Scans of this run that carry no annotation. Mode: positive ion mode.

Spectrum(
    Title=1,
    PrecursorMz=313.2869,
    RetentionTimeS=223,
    mz=np.array([43.055, 57.073, 71.085, 81.074, 83.086, 85.105, 89.067, 89.956, 91.055, 95.090, 97.107, 112.923, 137.050, 168.976, 178.957, 198.958, 199.986, 214.953]),
    intensity=np.array([67, 100, 100, 33, 67, 67, 33, 33, 33, 67, 67, 33, 33, 67, 33, 67, 100, 67])
)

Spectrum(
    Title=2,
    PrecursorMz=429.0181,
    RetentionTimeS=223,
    mz=np.array([180.075, 184.949, 185.148, 194.935, 226.960, 238.001, 256.978, 266.963, 278.957, 296.970, 328.045, 338.978, 347.008, 356.995, 368.999, 387.017, 418.835, 429.014]),
    intensity=np.array([4, 9, 4, 9, 9, 9, 22, 24, 28, 18, 9, 52, 100, 13, 55, 9, 9, 9])
)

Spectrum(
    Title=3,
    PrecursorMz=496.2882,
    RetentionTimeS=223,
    mz=np.array([88.042, 106.054, 155.016, 237.234, 260.058, 311.272, 324.269, 391.242]),
    intensity=np.array([9, 9, 10, 4, 4, 100, 7, 6])
)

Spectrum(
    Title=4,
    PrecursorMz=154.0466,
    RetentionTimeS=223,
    mz=np.array([65.041, 75.027, 91.055, 92.062, 102.050, 104.052, 109.058, 116.052, 117.060, 118.069, 119.079, 129.045, 137.016, 150.075, 154.045]),
    intensity=np.array([4, 4, 58, 4, 4, 9, 4, 4, 14, 100, 72, 4, 4, 6, 4])
)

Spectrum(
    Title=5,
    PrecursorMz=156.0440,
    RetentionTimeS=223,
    mz=np.array([54.034, 56.051, 56.966, 65.043, 68.052, 70.958, 72.083, 82.055, 83.064, 91.057, 93.047, 102.050, 104.053, 110.073, 117.058, 118.069, 119.076, 139.022]),
    intensity=np.array([6, 11, 9, 6, 9, 6, 24, 11, 20, 36, 11, 11, 9, 35, 9, 91, 100, 9])
)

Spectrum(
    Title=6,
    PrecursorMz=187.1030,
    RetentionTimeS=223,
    mz=np.array([46.074, 48.911, 55.057, 56.965, 57.069, 62.906, 81.052, 82.068, 83.089, 85.032, 85.959, 88.022, 91.065, 94.043, 97.075, 98.011, 100.996, 119.080]),
    intensity=np.array([9, 9, 19, 100, 9, 9, 9, 9, 19, 100, 9, 47, 9, 9, 9, 28, 9, 19])
)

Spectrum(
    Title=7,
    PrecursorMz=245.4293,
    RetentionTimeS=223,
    mz=np.array([60.082, 85.031]),
    intensity=np.array([5, 100])
)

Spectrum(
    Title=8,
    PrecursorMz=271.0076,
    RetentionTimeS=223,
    mz=np.array([56.967, 85.030, 98.976, 100.992, 110.980, 128.989, 134.066, 150.058, 152.075, 166.078, 175.097, 176.101, 198.984, 219.083, 220.091]),
    intensity=np.array([23, 29, 8, 56, 5, 100, 16, 6, 42, 5, 5, 7, 6, 10, 5])
)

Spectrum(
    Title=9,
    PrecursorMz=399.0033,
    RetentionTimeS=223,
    mz=np.array([70.066, 101.060, 111.045, 128.990, 154.939, 183.151, 184.949, 198.966, 226.960, 236.944, 244.974, 254.957, 256.973, 266.956, 308.976, 317.001, 338.981, 340.924]),
    intensity=np.array([9, 6, 6, 9, 6, 12, 9, 9, 27, 15, 26, 9, 20, 44, 15, 100, 15, 9])
)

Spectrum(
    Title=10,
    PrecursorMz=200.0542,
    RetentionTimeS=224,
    mz=np.array([91.058, 98.979, 118.070, 119.077, 154.049]),
    intensity=np.array([17, 26, 60, 74, 100])
)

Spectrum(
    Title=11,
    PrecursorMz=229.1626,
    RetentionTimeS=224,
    mz=np.array([44.051, 54.988, 56.964, 69.071, 70.066, 86.098, 91.061, 98.979, 102.932, 104.057, 116.072, 117.061, 118.067, 119.076, 137.014, 138.962, 154.050, 183.102]),
    intensity=np.array([4, 4, 4, 4, 19, 40, 7, 33, 4, 4, 31, 9, 53, 52, 4, 4, 100, 7])
)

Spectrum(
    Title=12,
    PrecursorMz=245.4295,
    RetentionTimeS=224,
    mz=np.array([57.072, 60.080, 85.031, 112.054, 113.056]),
    intensity=np.array([5, 4, 100, 8, 6])
)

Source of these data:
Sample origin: Homo sapiens
Mass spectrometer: ABI Sciex 6600 TripleTOF
Preparation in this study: Cells extracted with acetonitrile:methanol:water 2:2:1 with labeled internal standards, homogenized, sonicated, dried, reconstituted in 50% acetonitrile; HILIC (BEH Amide) UPLC with TripleTOF 6600 IDA, positive mode.
Strain: MCF-7
Genotype: YEATS4 knockdown
Material: breast cancer cells
Sample: chromatography: Reversed phase; ACQUITY UPLC BEH Amide (100 x 2.1mm,1.7um); sample source: MCF-7 cell
Project: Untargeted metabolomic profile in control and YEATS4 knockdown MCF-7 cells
